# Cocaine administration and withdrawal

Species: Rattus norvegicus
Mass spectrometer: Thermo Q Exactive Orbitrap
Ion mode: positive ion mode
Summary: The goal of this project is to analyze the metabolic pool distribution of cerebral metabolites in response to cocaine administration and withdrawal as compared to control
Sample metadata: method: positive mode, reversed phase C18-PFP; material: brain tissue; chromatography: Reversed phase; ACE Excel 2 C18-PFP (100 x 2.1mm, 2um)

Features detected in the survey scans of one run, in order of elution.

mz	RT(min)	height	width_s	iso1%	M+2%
706.4	2.99	3.1e4	4	-	-
823.1	2.99	3.1e4	6	-	-
802.0	3.00	7.5e4	4	-	-
711.4	3.00	6.1e4	4	69	-
611.3	3.00	5.9e4	5	-	-
806.9	3.00	4.6e4	7	-	-
563.4	3.00	3.7e4	3	-	-
917.0	3.00	3.6e4	7	-	-
646.6	3.00	3.2e4	11	-	-
924.9	3.00	3.2e4	2	-	-
531.9	3.01	1.2e5	2	-	-
583.4	3.01	1.2e5	3	-	-
841.5	3.01	6.4e4	4	57	-
958.6	3.01	5.8e4	4	-	-
127.2	3.01	5.7e4	33	-	-
856.0	3.01	5.2e4	2	-	-
735.2	3.01	4.9e4	10	-	-
760.9	3.01	3.6e4	6	-	-
986.8	3.01	3.6e4	3	-	-
634.4	3.01	3.5e4	3	-	-
380.2	3.01	3.2e4	9	-	-
625.5	3.01	3.1e4	4	-	-
635.6	3.01	3.0e4	4	-	-
971.7	3.01	1.3e5	3	-	-
811.7	3.01	1.0e5	8	-	-
607.2	3.01	8.9e4	4	-	-
279.2	3.01	8.1e4	5	-	-
216.1	3.01	7.6e4	2	-	-
815.1	3.01	6.0e4	4	59	-
636.8	3.01	5.3e4	10	-	-
740.6	3.01	5.2e4	8	-	-
605.6	3.01	5.0e4	6	-	-
803.8	3.01	4.5e4	4	-	-
280.3	3.01	4.1e4	2	-	-
657.4	3.01	4.0e4	6	-	-
866.0	3.01	3.9e4	4	-	-
953.9	3.01	3.2e4	4	-	-
619.4	3.01	3.1e4	3	-	-
179.2	3.01	3.0e4	7	-	-
237.2	3.02	9.2e4	2	-	-
211.2	3.02	8.5e4	4	-	-
346.3	3.02	7.9e4	2	-	-
95.7	3.02	7.5e4	6	-	-
806.1	3.02	6.8e4	4	-	-
347.3	3.02	6.1e4	2	-	-
784.3	3.02	5.2e4	5	-	-
569.0	3.02	4.9e4	5	-	-
630.7	3.02	4.6e4	3	-	-
845.7	3.02	4.4e4	5	-	-
628.7	3.02	4.1e4	6	-	-
871.9	3.02	4.0e4	9	-	-
640.5	3.02	3.9e4	4	-	-
862.5	3.02	3.7e4	3	-	-
784.0	3.03	6.2e4	5	-	-
670.2	3.03	3.7e4	7	-	-
612.6	3.03	7.6e4	3	-	-
898.0	3.03	6.8e4	3	47	-
762.4	3.03	6.7e4	3	-	-
614.0	3.03	5.8e4	2	53	-
775.6	3.03	5.1e4	4	-	-
808.1	3.03	5.1e4	8	-	-
907.1	3.03	5.1e4	3	-	-
764.9	3.03	5.0e4	7	-	-
358.2	3.03	4.4e4	3	-	-
837.6	3.03	3.9e4	8	-	-
972.1	3.04	1.1e5	2	39	-
765.3	3.04	1.1e5	3	-	-
770.2	3.04	8.5e4	4	-	-
829.0	3.04	6.3e4	4	-	-
673.0	3.04	6.2e4	4	-	-
756.9	3.04	4.6e4	5	-	-
802.7	3.04	4.3e4	2	-	-
927.1	3.04	4.2e4	5	-	-
503.2	3.04	4.1e4	3	-	-
684.9	3.04	3.7e4	2	-	-
708.2	3.04	3.6e4	2	-	-
225.2	3.04	3.2e4	4	-	-
986.5	3.04	3.0e4	4	-	-
637.3	3.04	3.0e4	4	-	-
904.9	3.05	1.2e5	4	-	-
759.9	3.05	9.9e4	3	-	-
897.5	3.05	9.2e4	4	-	-
999.6	3.05	5.1e4	8	-	-
853.0	3.05	3.3e4	2	-	-
601.6	3.05	3.3e4	4	-	-
673.7	3.05	1.2e5	4	-	-
678.5	3.05	7.2e4	2	-	-
818.2	3.05	6.1e4	4	-	-
616.4	3.05	5.7e4	5	-	-
550.3	3.05	5.1e4	3	49	-
760.4	3.05	4.9e4	2	-	-
769.5	3.05	4.6e4	3	-	-
576.7	3.05	3.9e4	2	-	-
930.7	3.05	3.8e4	6	-	-
854.7	3.06	1.1e5	4	-	-
737.1	3.06	9.9e4	1	-	-
777.9	3.06	8.2e4	5	-	-
931.5	3.06	6.9e4	5	-	-
768.9	3.06	6.8e4	4	-	-
819.3	3.06	5.4e4	4	-	-
666.4	3.06	5.3e4	3	-	-
332.2	3.06	4.6e4	2	-	-
566.4	3.06	4.0e4	9	-	-
773.3	3.06	3.5e4	2	-	-
281.2	3.06	3.1e4	5	-	-
735.5	3.07	1.2e5	2	-	-
855.2	3.07	1.0e5	4	-	-
743.4	3.07	5.8e4	3	-	-
622.0	3.07	5.5e4	4	-	-
906.8	3.07	4.4e4	2	-	-
713.5	3.07	4.2e4	4	-	-
689.0	3.07	3.6e4	4	-	-
664.0	3.07	3.5e4	2	-	-
632.5	3.07	3.3e4	3	-	-
371.1	3.07	3.1e4	3	-	-
578.8	3.07	1.3e5	3	-	-
781.0	3.07	5.4e4	4	-	-
867.3	3.07	5.2e4	4	72	-
821.4	3.07	5.1e4	3	-	-
411.4	3.07	4.7e4	3	-	-
820.7	3.07	4.4e4	4	-	-
307.4	3.07	3.7e4	3	-	-
481.4	3.07	3.6e4	4	-	-
264.2	3.07	3.6e4	2	-	-
655.1	3.07	3.6e4	2	-	-
689.8	3.07	3.3e4	2	-	-
795.5	3.08	1.1e5	3	-	-
788.4	3.08	1.1e5	5	57	-
249.3	3.08	7.1e4	4	-	-
719.8	3.08	5.6e4	3	-	-
781.2	3.08	5.3e4	9	-	-
973.6	3.08	4.2e4	3	-	-
746.9	3.08	4.1e4	5	-	-
483.3	3.08	3.1e4	3	-	-
742.6	3.09	1.2e5	4	-	-
730.9	3.09	5.8e4	4	-	-
802.1	3.09	5.1e4	2	-	-
749.7	3.09	4.8e4	6	-	-
953.9	3.09	3.9e4	3	-	-
702.2	3.09	1.3e5	2	39	-
174.1	3.09	8.8e4	2	-	-
768.3	3.09	7.6e4	2	-	-
777.3	3.09	5.0e4	4	-	-
857.8	3.09	4.9e4	5	-	-
614.2	3.09	4.7e4	3	-	-
619.7	3.09	4.5e4	4	-	-
954.5	3.09	3.6e4	3	78	-
838.6	3.09	3.3e4	3	-	-
877.3	3.10	1.2e5	2	42	-
817.1	3.10	9.8e4	3	-	-
774.4	3.10	9.2e4	4	-	-
775.1	3.10	7.3e4	2	-	-
763.2	3.10	6.6e4	4	-	-
750.5	3.10	6.3e4	4	-	-
764.4	3.10	6.2e4	3	-	-
738.4	3.10	5.4e4	4	-	-
621.5	3.10	4.2e4	2	-	-
852.2	3.10	4.1e4	4	-	-
675.6	3.10	3.9e4	3	-	-
755.4	3.10	3.5e4	6	-	-
753.4	3.11	9.0e4	3	-	-
772.7	3.11	6.1e4	2	-	-
800.3	3.11	6.1e4	2	-	-
827.1	3.11	5.8e4	3	-	-
838.1	3.11	4.5e4	2	-	-
845.3	3.11	4.1e4	6	79	-
744.7	3.11	4.1e4	4	-	-
739.0	3.11	3.7e4	4	-	-
645.7	3.11	3.7e4	3	-	-
793.7	3.11	3.5e4	3	-	-
553.9	3.11	3.5e4	7	-	-
635.7	3.11	3.4e4	2	-	-
637.8	3.11	3.3e4	5	-	-
375.4	3.11	3.2e4	4	-	-
823.4	3.11	1.3e5	3	-	-
138.2	3.11	9.9e4	2	-	-
301.3	3.11	6.5e4	4	-	-
156.1	3.11	6.5e4	2	-	-
610.9	3.11	6.2e4	4	-	-
267.2	3.11	6.2e4	2	-	-
791.2	3.11	6.0e4	2	-	-
771.6	3.11	4.6e4	4	-	-
802.8	3.11	4.3e4	2	-	-
852.8	3.11	4.0e4	5	-	-
690.6	3.11	4.0e4	4	-	-
256.1	3.11	3.9e4	4	-	-
882.6	3.11	3.9e4	3	83	-
936.8	3.11	3.7e4	2	-	-
833.6	3.11	3.6e4	4	-	-
806.5	3.11	3.6e4	4	-	-
629.6	3.11	3.3e4	3	-	-
898.7	3.11	3.1e4	2	-	-
988.9	3.11	3.1e4	6	-	-
873.4	3.11	3.0e4	2	-	-
658.6	3.12	1.4e5	3	64	-
455.0	3.12	1.3e5	2	20	-
828.6	3.12	9.9e4	2	-	-
608.7	3.12	9.4e4	2	-	-
810.1	3.12	8.5e4	7	-	-
348.2	3.12	6.6e4	2	24	-
